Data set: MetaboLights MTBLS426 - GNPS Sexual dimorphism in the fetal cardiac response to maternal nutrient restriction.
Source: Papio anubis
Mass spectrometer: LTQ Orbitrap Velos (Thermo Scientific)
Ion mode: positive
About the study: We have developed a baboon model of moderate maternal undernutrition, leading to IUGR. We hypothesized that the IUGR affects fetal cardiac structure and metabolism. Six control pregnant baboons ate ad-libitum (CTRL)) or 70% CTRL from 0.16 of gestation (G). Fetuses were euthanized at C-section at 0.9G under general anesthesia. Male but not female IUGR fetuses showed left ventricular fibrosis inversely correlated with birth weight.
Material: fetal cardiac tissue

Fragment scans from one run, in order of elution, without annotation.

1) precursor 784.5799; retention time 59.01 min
vs, > 50 %: 184.0730 | m, 5–20 %: 146.9817, 579.5340, 601.5164, 725.5079, 784.5840 | w, ≤ 5 %: 185.0767

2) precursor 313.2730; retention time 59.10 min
vs, > 50 %: 239.2233, 257.2913 | s, 20–50 %: 81.0424, 95.0309, 109.0748, 123.0953 | m, 5–20 %: 83.0594, 85.0779, 97.1044, 125.1001, 137.0856, 151.1025, 165.1612, 221.2426

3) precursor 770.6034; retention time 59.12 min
vs, > 50 %: 184.0175 | m, 5–20 %: 502.4185, 629.6738 | w, ≤ 5 %: 508.4501, 628.7715, 726.6230

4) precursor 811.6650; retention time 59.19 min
vs, > 50 %: 184.0643 | s, 20–50 %: 752.6990 | m, 5–20 %: 185.0504, 628.7328, 753.7158, 793.8575, 794.8670 | w, ≤ 5 %: 751.8815

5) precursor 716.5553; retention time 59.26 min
vs, > 50 %: 378.3501 | s, 20–50 %: 339.3740 | m, 5–20 %: 698.7104 | w, ≤ 5 %: 364.3563, 392.3748, 575.6490

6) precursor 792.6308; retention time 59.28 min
vs, > 50 %: 184.0732 | s, 20–50 %: 185.0768, 186.0776 | m, 5–20 %: 124.9998, 146.9818, 187.0810 | w, ≤ 5 %: 127.0041

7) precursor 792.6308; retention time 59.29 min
vs, > 50 %: 184.0225, 733.6151 | s, 20–50 %: 185.0055, 186.0033 | m, 5–20 %: 651.6420 | w, ≤ 5 %: 186.9839, 609.6158, 650.6615, 734.2886, 748.6127

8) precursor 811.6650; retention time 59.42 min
vs, > 50 %: 184.0248 | s, 20–50 %: 751.6711, 752.6778, 793.8098 | m, 5–20 %: 627.6830 | w, ≤ 5 %: 628.7181

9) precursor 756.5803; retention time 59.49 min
vs, > 50 %: 184.0730 | s, 20–50 %: 364.2923 | m, 5–20 %: 146.9818, 363.2889, 365.2953 | w, ≤ 5 %: 95.0850, 107.0860, 124.9994, 294.3165, 295.3185, 296.3202, 393.2972, 551.4947, 573.4881

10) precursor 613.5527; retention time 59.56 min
vs, > 50 %: 307.3395, 595.6940 | m, 5–20 %: 269.2291, 287.3099, 305.3293 | w, ≤ 5 %: 135.0861, 175.1032, 189.1312, 271.2217, 279.3098, 357.3844, 539.6816, 577.6476, 596.6771

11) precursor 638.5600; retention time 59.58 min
vs, > 50 %: 603.6225, 621.6588 | m, 5–20 %: 307.2920, 308.2997, 337.2937, 338.2970, 339.3894, 340.3131, 341.2907, 602.7093, 620.6711 | w, ≤ 5 %: 601.7382

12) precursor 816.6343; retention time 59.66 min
vs, > 50 %: 184.0198, 757.6948 | m, 5–20 %: 185.0188, 186.0176, 369.3102, 693.7407, 773.7024 | w, ≤ 5 %: 505.4113, 633.7560, 675.6965

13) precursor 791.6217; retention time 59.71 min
vs, > 50 %: 184.0732 | s, 20–50 %: 185.0767 | m, 5–20 %: 186.0776 | w, ≤ 5 %: 124.9997

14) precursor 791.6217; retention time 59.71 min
vs, > 50 %: 184.0461 | s, 20–50 %: 185.0231 | m, 5–20 %: 186.0188

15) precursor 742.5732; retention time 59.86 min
vs, > 50 %: 183.9776, 378.3170 | s, 20–50 %: 406.3290 | m, 5–20 %: 365.4343, 390.2987, 404.4120, 502.4207, 601.6364, 683.5826, 724.6667 | w, ≤ 5 %: 337.3177, 364.2645, 587.6310, 682.5941

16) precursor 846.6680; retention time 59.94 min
vs, > 50 %: 184.0005, 788.7084 | s, 20–50 %: 661.7413, 705.6351 | m, 5–20 %: 508.4706, 578.4374, 787.6546, 803.7119

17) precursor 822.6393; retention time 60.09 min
vs, > 50 %: 184.0205, 681.6832 | m, 5–20 %: 184.9941, 553.4576, 763.6667 | w, ≤ 5 %: 186.0098, 552.4845, 554.5045, 680.2936, 682.3146, 762.6549

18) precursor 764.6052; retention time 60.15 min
vs, > 50 %: 183.9589 | s, 20–50 %: 184.9689 | m, 5–20 %: 185.9768, 705.5580 | w, ≤ 5 %: 623.7328, 721.6580

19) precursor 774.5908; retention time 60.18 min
vs, > 50 %: 184.0573 | m, 5–20 %: 185.0750, 496.4635, 633.7299, 650.7581, 731.6722 | w, ≤ 5 %: 186.0461, 632.7679, 756.8221

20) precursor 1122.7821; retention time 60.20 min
vs, > 50 %: 618.6984, 1104.9164 | s, 20–50 %: 942.8198 | m, 5–20 %: 636.8630, 780.8555, 798.5344, 960.7717 | w, ≤ 5 %: 264.3048, 588.7317, 600.8528, 959.7338, 1106.1226

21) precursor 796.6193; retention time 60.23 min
vs, > 50 %: 184.0242 | s, 20–50 %: 655.6895 | m, 5–20 %: 528.4448 | w, ≤ 5 %: 508.4601, 654.7353, 736.6589

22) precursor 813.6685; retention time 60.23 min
vs, > 50 %: 184.0300 | s, 20–50 %: 753.6943 | m, 5–20 %: 184.9869, 754.6766, 794.7728, 795.8530 | w, ≤ 5 %: 186.0039, 628.7272, 629.8424, 752.7239

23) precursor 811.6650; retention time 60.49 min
vs, > 50 %: 184.0107, 751.6415 | s, 20–50 %: 752.6235, 793.7653 | m, 5–20 %: 627.6472, 628.6608 | w, ≤ 5 %: 184.9007

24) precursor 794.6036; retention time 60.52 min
vs, > 50 %: 184.0074 | s, 20–50 %: 653.6553 | m, 5–20 %: 526.4425, 734.7003, 735.6461 | w, ≤ 5 %: 508.5847, 652.6957

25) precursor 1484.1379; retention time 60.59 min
vs, > 50 %: 718.8906, 780.7552 | s, 20–50 %: 632.7733, 690.4545, 704.5274, 721.8473, 762.9507, 883.6843, 914.9155, 961.8749, 1343.2831, 1361.0563, 1466.1832 | m, 5–20 %: 720.8263

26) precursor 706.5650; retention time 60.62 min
vs, > 50 %: 184.0730 | s, 20–50 %: 314.2770 | m, 5–20 %: 313.2732, 315.2799 | w, ≤ 5 %: 124.9996, 266.2836, 295.3191, 392.2909, 393.2961, 394.2956

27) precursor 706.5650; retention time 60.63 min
vs, > 50 %: 392.3629, 393.3593, 394.3248 | s, 20–50 %: 688.6838 | m, 5–20 %: 184.0220, 313.3187, 314.3064, 315.2955, 687.7411

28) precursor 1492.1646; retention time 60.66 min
vs, > 50 %: 718.7860, 734.7799, 758.7307, 788.6250 | s, 20–50 %: 704.7822, 719.7626, 746.7208, 747.8611, 748.8337, 760.7052, 772.7192, 774.7548, 971.7820, 972.8739

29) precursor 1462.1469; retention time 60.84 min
vs, > 50 %: 718.8129, 744.7286 | s, 20–50 %: 730.8711, 733.0094, 1403.1401 | m, 5–20 %: 590.4237, 731.7899, 742.8711, 758.9342, 873.7579, 927.8517, 942.8887, 981.2283, 982.1500

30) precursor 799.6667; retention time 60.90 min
vs, > 50 %: 184.0354 | s, 20–50 %: 658.6953 | m, 5–20 %: 657.7076, 781.7656 | w, ≤ 5 %: 185.0159

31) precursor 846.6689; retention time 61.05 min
vs, > 50 %: 184.0187, 661.7941, 787.7543 | s, 20–50 %: 705.7800, 788.8536, 803.7834 | m, 5–20 %: 578.5182, 663.6574, 723.6520, 786.7828, 828.9052 | w, ≤ 5 %: 399.3209, 530.4737, 547.6050

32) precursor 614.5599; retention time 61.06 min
vs, > 50 %: 579.6869, 597.7110 | s, 20–50 %: 313.3349, 314.3434, 315.3460, 340.3700, 341.3722, 596.9268 | m, 5–20 %: 264.3306, 339.3764 | w, ≤ 5 %: 250.3172, 577.6968, 578.8790, 595.8384

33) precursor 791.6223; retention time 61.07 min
vs, > 50 %: 184.0732 | s, 20–50 %: 185.0767 | m, 5–20 %: 124.9998, 186.0775 | w, ≤ 5 %: 264.2686

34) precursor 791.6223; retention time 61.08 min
vs, > 50 %: 184.0442 | s, 20–50 %: 185.0242 | m, 5–20 %: 186.0273 | w, ≤ 5 %: 649.6941, 747.6816, 748.7406

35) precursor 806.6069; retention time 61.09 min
vs, > 50 %: 392.4029 | s, 20–50 %: 415.4481 | m, 5–20 %: 184.0594, 418.4192, 446.4617, 665.7782, 747.6844, 788.8030 | w, ≤ 5 %: 421.4427, 762.7628

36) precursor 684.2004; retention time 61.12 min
vs, > 50 %: 341.0175, 355.0698, 359.0284 | s, 20–50 %: 149.0447, 221.0842, 225.0427, 285.0095, 429.0883 | m, 5–20 %: 239.0949, 266.9988, 281.0509, 299.0614, 400.9842, 475.0028

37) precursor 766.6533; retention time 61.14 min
vs, > 50 %: 184.0730, 264.2683 | m, 5–20 %: 252.2683, 282.2789 | w, ≤ 5 %: 340.3570, 588.6073, 604.6027

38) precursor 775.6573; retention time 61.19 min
vs, > 50 %: 184.0731 | m, 5–20 %: 185.0767, 186.0774, 198.0888 | w, ≤ 5 %: 124.9997

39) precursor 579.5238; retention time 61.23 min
vs, > 50 %: 265.2634, 266.2331 | s, 20–50 %: 239.1908, 240.2154, 247.2208, 248.2124, 313.3019, 314.2803 | m, 5–20 %: 135.0127, 137.0536, 151.0673, 321.3279, 322.3002, 504.5825

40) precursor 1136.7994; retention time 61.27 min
vs, > 50 %: 632.7509, 1118.9178 | m, 5–20 %: 614.7663, 650.6586, 794.9081, 956.8626, 974.8912 | w, ≤ 5 %: 264.3157, 812.8489, 974.1101

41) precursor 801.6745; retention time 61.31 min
vs, > 50 %: 184.0258 | m, 5–20 %: 185.0349, 185.9993, 782.8115, 783.8873 | w, ≤ 5 %: 522.4550, 523.4876

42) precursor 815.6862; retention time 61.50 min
vs, > 50 %: 184.0804 | s, 20–50 %: 185.0713, 797.8729 | m, 5–20 %: 186.0422

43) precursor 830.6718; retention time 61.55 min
vs, > 50 %: 184.0730, 309.2785, 311.2940 | m, 5–20 %: 185.0767

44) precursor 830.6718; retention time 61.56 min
vs, > 50 %: 309.2697, 311.2775 | m, 5–20 %: 183.9922, 446.4027, 772.7706 | w, ≤ 5 %: 311.9018, 353.3399, 771.6600, 787.6341, 812.8378

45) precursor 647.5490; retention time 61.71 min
vs, > 50 %: 288.2924, 342.3781, 629.6971 | s, 20–50 %: 270.2468, 287.2322, 289.2693, 341.3745, 343.4009 | m, 5–20 %: 203.1984, 204.1864, 269.2508, 271.3227, 362.3419, 363.4308

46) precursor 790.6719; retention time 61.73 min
vs, > 50 %: 184.0731 | s, 20–50 %: 185.0767 | m, 5–20 %: 186.0775 | w, ≤ 5 %: 124.9997

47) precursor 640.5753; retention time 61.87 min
vs, > 50 %: 342.3612, 605.7213 | s, 20–50 %: 338.3404, 341.3775, 343.3687, 623.6216 | m, 5–20 %: 337.3615, 339.3531 | w, ≤ 5 %: 263.2786, 264.3098, 360.3358, 604.7936

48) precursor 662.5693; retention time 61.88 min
vs, > 50 %: 341.3701, 645.7090 | m, 5–20 %: 287.2526, 361.3280, 627.7014, 644.9002

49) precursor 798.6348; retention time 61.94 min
vs, > 50 %: 184.0083 | m, 5–20 %: 657.7261, 738.6802, 739.6695, 769.4426 | w, ≤ 5 %: 184.9775, 530.4727, 604.6973, 656.7098, 754.6760

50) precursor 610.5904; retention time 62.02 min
vs, > 50 %: 262.2313, 264.2369 | m, 5–20 %: 593.6863 | w, ≤ 5 %: 262.8602, 355.0831, 362.4085, 575.7240, 592.6677

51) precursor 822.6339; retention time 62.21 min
vs, > 50 %: 184.0015 | m, 5–20 %: 554.4471, 681.7060, 762.6985, 763.7032 | w, ≤ 5 %: 508.4959, 779.6974

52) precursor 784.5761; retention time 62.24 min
vs, > 50 %: 184.0265 | s, 20–50 %: 392.3873, 393.3731, 725.6690 | m, 5–20 %: 184.9844, 391.4275, 394.3743, 643.7562, 724.6644, 765.7526 | w, ≤ 5 %: 600.6542, 601.6857, 642.7579, 766.7158

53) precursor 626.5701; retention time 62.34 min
vs, > 50 %: 327.3043, 339.3189, 591.6216, 609.6580 | m, 5–20 %: 313.2851, 353.3213, 608.7755 | w, ≤ 5 %: 325.3759, 340.4201, 341.3508, 596.7421, 607.3367

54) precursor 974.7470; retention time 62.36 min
vs, > 50 %: 632.8218, 773.8683, 956.7550 | s, 20–50 %: 583.6095, 772.9056, 914.6758, 957.6541 | m, 5–20 %: 264.1772, 390.1280, 627.8050, 665.7700, 902.6614, 917.0316, 942.9357

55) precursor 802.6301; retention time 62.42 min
vs, > 50 %: 184.0232, 661.7557 | s, 20–50 %: 660.7725 | m, 5–20 %: 659.7532, 759.7493 | w, ≤ 5 %: 184.9984, 198.0367, 783.8267, 784.8466

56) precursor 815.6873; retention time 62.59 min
vs, > 50 %: 184.0835 | s, 20–50 %: 185.0852, 797.9309 | m, 5–20 %: 186.0685 | w, ≤ 5 %: 797.1934

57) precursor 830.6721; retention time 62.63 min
vs, > 50 %: 787.7011 | s, 20–50 %: 184.0287, 689.7594, 771.5958 | m, 5–20 %: 414.4494, 446.4880, 492.4674, 519.4188, 638.8196, 707.8254, 772.8193, 800.9805, 812.9676, 821.5652

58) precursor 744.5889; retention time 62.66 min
vs, > 50 %: 183.9970 | s, 20–50 %: 603.6309 | m, 5–20 %: 392.3190, 406.3499, 504.4477 | w, ≤ 5 %: 184.9873, 353.3123, 378.2699, 480.3960, 726.6251

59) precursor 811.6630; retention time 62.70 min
vs, > 50 %: 184.0731 | m, 5–20 %: 146.9818, 627.5896, 628.5961, 751.5837, 752.5903 | w, ≤ 5 %: 185.0767, 626.5836

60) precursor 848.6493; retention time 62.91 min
vs, > 50 %: 183.9779 | s, 20–50 %: 707.6840 | m, 5–20 %: 526.3661, 580.4597, 663.7151, 788.6459, 789.6525, 805.6768, 839.3152 | w, ≤ 5 %: 508.3707, 665.7078, 725.7479, 830.5963, 838.5589

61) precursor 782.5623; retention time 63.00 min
vs, > 50 %: 183.9926, 392.3406, 723.6107 | s, 20–50 %: 391.3784, 641.6682, 722.6478 | m, 5–20 %: 390.3517, 393.3369, 420.3902, 599.5890, 764.7188 | w, ≤ 5 %: 363.3033, 389.3816, 598.6189

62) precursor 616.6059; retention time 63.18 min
vs, > 50 %: 262.2528 | m, 5–20 %: 250.2528, 280.2634 | w, ≤ 5 %: 354.3730, 598.5919, 616.6005

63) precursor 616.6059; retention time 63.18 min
vs, > 50 %: 262.3177, 598.7692 | m, 5–20 %: 280.3233, 581.7540, 586.7396 | w, ≤ 5 %: 250.2834, 598.1573, 599.3707

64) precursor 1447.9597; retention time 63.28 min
vs, > 50 %: 597.7094, 599.6636 | s, 20–50 %: 1014.0038, 1405.0610, 1416.1458, 1430.2031 | m, 5–20 %: 600.6287, 797.0540, 873.6942, 879.6995, 915.9233, 1214.2046, 1349.8815, 1388.1780

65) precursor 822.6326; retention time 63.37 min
vs, > 50 %: 183.9668 | s, 20–50 %: 762.7041, 763.6804 | m, 5–20 %: 554.4252, 681.7490 | w, ≤ 5 %: 508.4383, 526.3454, 639.7720, 779.6738

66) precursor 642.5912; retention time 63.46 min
vs, > 50 %: 341.3155, 607.6671, 625.6583 | s, 20–50 %: 340.3311, 342.2918, 343.4182, 624.7181 | m, 5–20 %: 262.2670, 264.2685, 339.3111, 383.4012, 537.6764, 606.5995 | w, ≤ 5 %: 612.8029

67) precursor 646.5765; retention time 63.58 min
vs, > 50 %: 628.7144 | s, 20–50 %: 629.7136 | m, 5–20 %: 184.0324, 278.2025, 288.2937, 296.3019, 341.4191, 361.2622, 362.3434, 408.4491, 610.7016, 627.8735 | w, ≤ 5 %: 337.3327, 342.3231

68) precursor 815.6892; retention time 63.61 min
vs, > 50 %: 183.9703 | s, 20–50 %: 797.7976 | m, 5–20 %: 184.9797, 185.9913

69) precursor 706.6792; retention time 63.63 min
vs, > 50 %: 409.4426, 435.4542, 573.6110, 689.7363 | s, 20–50 %: 184.0718, 648.7621 | m, 5–20 %: 407.4833, 565.7427, 601.6432, 630.7720, 671.6530, 689.0966 | w, ≤ 5 %: 263.2991, 437.4958

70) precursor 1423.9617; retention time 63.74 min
vs, > 50 %: 573.5627, 599.6503 | m, 5–20 %: 729.9522, 774.8379, 879.8024, 1015.9539, 1087.7944, 1172.3477, 1221.2819, 1326.0646, 1392.1207, 1406.1283 | w, ≤ 5 %: 701.5397, 1364.2314

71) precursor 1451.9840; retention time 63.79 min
vs, > 50 %: 599.6805, 600.6116, 601.6731 | s, 20–50 %: 1434.2533 | m, 5–20 %: 880.3468, 1016.9113, 1035.0421, 1170.9019, 1189.0490, 1354.3582, 1433.3973 | w, ≤ 5 %: 1171.7136, 1189.8826, 1217.2457

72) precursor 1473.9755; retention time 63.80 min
vs, > 50 %: 274.9689, 600.5059 | s, 20–50 %: 599.5021, 601.5103 | m, 5–20 %: 95.0854, 256.9579, 263.2363, 275.9702 | w, ≤ 5 %: 126.8357, 195.0037, 246.0203, 276.9719, 409.1819, 491.4021

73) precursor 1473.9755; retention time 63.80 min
vs, > 50 %: 874.5963, 875.5795 | s, 20–50 %: 599.6041, 600.6282, 601.6085, 873.5955 | w, ≤ 5 %: 855.6201, 856.5667, 857.6111

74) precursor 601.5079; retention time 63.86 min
vs, > 50 %: 263.2855, 264.2663, 319.3574, 320.3277 | s, 20–50 %: 526.6167 | m, 5–20 %: 135.0746, 149.1224, 161.1334, 163.1784, 175.1715, 245.2892, 246.2821, 321.3221, 544.6077

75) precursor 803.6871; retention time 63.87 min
vs, > 50 %: 183.9899 | m, 5–20 %: 184.9872, 784.7733, 785.7832

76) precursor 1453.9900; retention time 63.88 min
vs, > 50 %: 600.6573, 601.6958 | s, 20–50 %: 599.8731, 602.7325, 1356.0842, 1436.1493 | m, 5–20 %: 843.6041, 855.6548, 940.1448, 1019.7029, 1171.0554, 1202.1777, 1219.3696, 1330.1782

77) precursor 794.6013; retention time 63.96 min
vs, > 50 %: 184.0184 | m, 5–20 %: 526.4166, 653.6684, 735.6120 | w, ≤ 5 %: 184.9858, 508.5747

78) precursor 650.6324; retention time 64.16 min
vs, > 50 %: 632.6328 | s, 20–50 %: 266.2839, 284.2942 | m, 5–20 %: 302.3048, 614.6226 | w, ≤ 5 %: 95.0850, 109.1008, 123.1167, 184.0730, 254.2843, 349.3464, 366.3722

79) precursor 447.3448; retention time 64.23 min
vs, > 50 %: 141.0672, 289.1915 | s, 20–50 %: 85.0608, 99.0611, 307.2029 | m, 5–20 %: 148.9792 | w, ≤ 5 %: 83.0874, 166.9096, 429.5047, 431.0432

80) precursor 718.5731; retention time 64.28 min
vs, > 50 %: 184.0331 | s, 20–50 %: 577.6495, 701.7724 | m, 5–20 %: 478.4745, 683.7462 | w, ≤ 5 %: 397.3842, 421.4423, 480.4895, 700.9738

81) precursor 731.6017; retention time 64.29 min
vs, > 50 %: 184.0553 | m, 5–20 %: 392.3840, 393.3771, 713.7468 | w, ≤ 5 %: 184.8047, 340.3849

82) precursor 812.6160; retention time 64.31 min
vs, > 50 %: 184.0170 | m, 5–20 %: 184.9620, 752.7037, 753.6744, 793.8311, 794.7706 | w, ≤ 5 %: 628.7658, 629.7811

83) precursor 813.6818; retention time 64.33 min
vs, > 50 %: 184.0545 | m, 5–20 %: 185.0404, 795.8679, 796.8954

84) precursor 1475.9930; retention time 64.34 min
vs, > 50 %: 874.6755, 875.6814, 876.6534 | s, 20–50 %: 600.7037, 601.6726, 877.6863 | m, 5–20 %: 599.7314, 602.7885, 857.7815, 873.7428 | w, ≤ 5 %: 859.7599, 865.4717, 1212.8409, 1444.2810

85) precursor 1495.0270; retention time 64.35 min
vs, > 50 %: 878.6852, 895.7247, 896.6807 | s, 20–50 %: 600.6716, 877.6066 | m, 5–20 %: 599.7123, 734.7631, 741.5762, 750.8558, 776.7158, 882.8597, 894.8955, 1158.1429, 1477.4829

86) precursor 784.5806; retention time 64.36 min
vs, > 50 %: 184.0100 | m, 5–20 %: 392.3510, 393.3658, 448.4276, 724.7135, 725.6910 | w, ≤ 5 %: 184.9882, 600.7345, 601.7209, 766.7245

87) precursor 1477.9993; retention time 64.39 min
vs, > 50 %: 601.6727, 602.7363, 734.6814, 876.8547, 1061.9279 | s, 20–50 %: 399.4443, 704.8166, 760.8834, 873.7673, 876.0743, 1042.1924, 1115.2771, 1180.0112, 1460.1449

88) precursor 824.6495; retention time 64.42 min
vs, > 50 %: 184.0430, 764.7500, 765.7286 | m, 5–20 %: 556.5338, 641.7830, 683.7386, 781.7101 | w, ≤ 5 %: 184.8697, 640.7426

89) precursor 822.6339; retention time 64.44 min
vs, > 50 %: 183.9702 | s, 20–50 %: 763.6679 | m, 5–20 %: 462.4037, 554.4117 | w, ≤ 5 %: 508.4655, 526.4170, 762.7675, 804.7665

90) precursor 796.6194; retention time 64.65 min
vs, > 50 %: 183.9744 | s, 20–50 %: 655.6779, 736.6760, 737.6677 | m, 5–20 %: 184.9835 | w, ≤ 5 %: 495.4547, 527.4893, 528.4941, 612.7409, 613.6642

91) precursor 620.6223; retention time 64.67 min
vs, > 50 %: 264.2911, 265.2907, 601.7381, 602.7236 | m, 5–20 %: 250.2768, 251.2651, 266.2967, 282.2890, 283.3062, 355.4410, 589.7835, 590.7692 | w, ≤ 5 %: 252.2989, 354.4358
